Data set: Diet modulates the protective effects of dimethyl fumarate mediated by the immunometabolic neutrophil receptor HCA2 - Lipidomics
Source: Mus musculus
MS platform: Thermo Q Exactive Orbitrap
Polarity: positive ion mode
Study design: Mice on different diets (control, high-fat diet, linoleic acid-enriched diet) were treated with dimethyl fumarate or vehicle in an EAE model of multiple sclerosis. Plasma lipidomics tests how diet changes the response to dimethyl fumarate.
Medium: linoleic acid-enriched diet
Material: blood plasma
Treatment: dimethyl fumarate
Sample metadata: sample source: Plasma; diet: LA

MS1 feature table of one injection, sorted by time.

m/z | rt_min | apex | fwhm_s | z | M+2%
600.606 | 16.30 | 1.1e6 | 14 | - | -
619.526 | 16.30 | 1.0e6 | 11 | - | -
643.602 | 16.30 | 8.4e5 | 14 | - | -
601.609 | 16.30 | 6.7e5 | 17 | - | -
888.648 | 16.30 | 5.6e5 | 10 | - | -
1459.206 | 16.35 | 4.2e6 | 10 | 1 | 53
828.679 | 16.35 | 4.2e6 | 22 | 1 | -
830.705 | 16.35 | 3.9e6 | 13 | 1 | -
784.619 | 16.35 | 3.7e6 | 11 | 1 | -
668.651 | 16.35 | 3.4e6 | 10 | 1 | -
631.563 | 16.35 | 2.3e6 | 10 | 1 | -
666.601 | 16.35 | 1.5e6 | 10 | 1 | -
806.601 | 16.35 | 7.9e5 | 14 | - | -
616.602 | 16.35 | 6.2e5 | 13 | - | -
697.606 | 16.38 | 8.6e6 | 10 | 1 | 16
1316.057 | 16.38 | 7.7e6 | 15 | 1 | 49
729.523 | 16.38 | 5.7e6 | 13 | 1 | 16
758.604 | 16.38 | 4.7e6 | 13 | 1 | -
1368.069 | 16.38 | 4.5e6 | 10 | 1 | 46
1284.090 | 16.38 | 2.5e6 | 16 | 1 | 30
605.548 | 16.38 | 2.0e6 | 13 | 1 | -
325.016 | 16.38 | 1.6e6 | 13 | 2 | -
865.496 | 16.38 | 1.5e6 | 13 | 1 | -
834.635 | 16.38 | 1.5e6 | 13 | - | -
1385.060 | 16.38 | 1.4e6 | 13 | 1 | -
1436.057 | 16.38 | 1.4e6 | 10 | - | -
640.585 | 16.38 | 1.3e6 | 16 | 1 | -
325.267 | 16.38 | 1.2e6 | 13 | - | -
1358.038 | 16.38 | 1.0e6 | 13 | - | -
746.511 | 16.38 | 9.6e5 | 15 | 1 | -
257.208 | 16.38 | 9.5e5 | 10 | - | -
933.485 | 16.38 | 9.0e5 | 15 | 1 | -
743.538 | 16.38 | 8.0e5 | 13 | - | -
880.674 | 16.38 | 7.6e5 | 16 | 1 | -
727.620 | 16.38 | 7.3e5 | 13 | - | -
670.594 | 16.38 | 7.2e5 | 10 | - | -
664.455 | 16.38 | 7.2e5 | 17 | - | -
348.969 | 16.38 | 5.2e5 | 10 | - | -
651.642 | 16.38 | 4.8e5 | 23 | - | -
726.621 | 16.38 | 4.8e5 | 18 | - | -
882.694 | 16.38 | 3.8e5 | 37 | - | -
878.698 | 16.42 | 5.2e6 | 17 | 1 | 13
827.698 | 16.42 | 3.3e6 | 15 | - | -
776.650 | 16.42 | 2.1e6 | 20 | 1 | -
797.508 | 16.42 | 1.2e6 | 15 | 1 | -
1300.290 | 16.42 | 1.1e6 | 13 | 1 | -
656.407 | 16.42 | 9.2e5 | 15 | - | -
894.691 | 16.42 | 7.9e5 | 15 | - | -
712.644 | 16.42 | 6.3e5 | 15 | - | -
1006.537 | 16.42 | 5.4e5 | 13 | - | -
947.502 | 16.42 | 4.8e5 | 15 | - | -
879.515 | 16.42 | 4.6e5 | 17 | - | -
548.504 | 16.42 | 2.7e5 | 23 | - | -
1321.143 | 16.47 | 3.0e6 | 10 | 1 | 50
808.620 | 16.47 | 1.6e6 | 10 | - | -
786.633 | 16.47 | 1.1e6 | 17 | - | -
719.495 | 16.47 | 9.8e5 | 15 | - | -
698.630 | 16.47 | 9.7e5 | 17 | 1 | -
1148.821 | 16.47 | 6.2e5 | 13 | - | -
998.756 | 16.47 | 4.1e5 | 18 | - | -
429.372 | 16.47 | 3.4e5 | 23 | - | -
465.393 | 16.51 | 4.7e6 | 15 | 1 | -
493.424 | 16.51 | 3.8e6 | 13 | - | -
1216.065 | 16.51 | 1.8e6 | 13 | 1 | -
754.655 | 16.51 | 1.1e6 | 13 | - | -
1242.077 | 16.51 | 5.9e5 | 25 | - | -
996.731 | 16.51 | 3.2e5 | 10 | - | -
802.666 | 16.56 | 1.3e7 | 18 | 1 | 15
1022.756 | 16.56 | 4.0e5 | 10 | 1 | -
755.540 | 16.56 | 3.3e5 | 10 | - | -
810.718 | 16.56 | 3.1e5 | 16 | - | -
1165.765 | 16.56 | 2.4e5 | 10 | - | -
798.636 | 16.56 | 2.2e5 | 10 | - | -
495.440 | 16.59 | 9.7e6 | 10 | 1 | 7
521.456 | 16.59 | 7.9e6 | 13 | 1 | 7
1335.174 | 16.59 | 7.2e6 | 18 | 1 | 37
760.620 | 16.59 | 6.2e6 | 13 | 1 | 14
612.607 | 16.59 | 4.1e6 | 10 | 1 | 12
703.526 | 16.59 | 2.8e6 | 16 | 1 | 18
841.716 | 16.59 | 2.6e6 | 16 | 1 | 15
383.315 | 16.59 | 2.2e6 | 13 | 1 | -
619.602 | 16.59 | 2.1e6 | 13 | 1 | -
856.676 | 16.59 | 1.9e6 | 21 | 1 | 15
1318.231 | 16.59 | 1.8e6 | 10 | 1 | -
782.603 | 16.59 | 1.4e6 | 13 | 1 | -
824.646 | 16.59 | 1.1e6 | 25 | 1 | -
810.681 | 16.59 | 9.4e5 | 10 | 1 | -
577.516 | 16.59 | 8.7e5 | 16 | 1 | -
804.585 | 16.59 | 8.6e5 | 10 | 1 | -
711.628 | 16.59 | 7.4e5 | 22 | - | -
686.584 | 16.59 | 6.5e5 | 10 | - | -
1343.077 | 16.59 | 5.7e5 | 12 | - | -
723.623 | 16.59 | 5.6e5 | 13 | - | -
836.651 | 16.59 | 5.0e5 | 10 | - | -
724.618 | 16.59 | 4.5e5 | 13 | - | -
869.681 | 16.59 | 4.1e5 | 22 | - | -
264.268 | 16.59 | 4.1e5 | 16 | - | -
863.698 | 16.59 | 3.5e5 | 18 | 1 | -
1339.187 | 16.59 | 2.9e5 | 13 | - | -
1198.847 | 16.59 | 2.6e5 | 10 | - | -
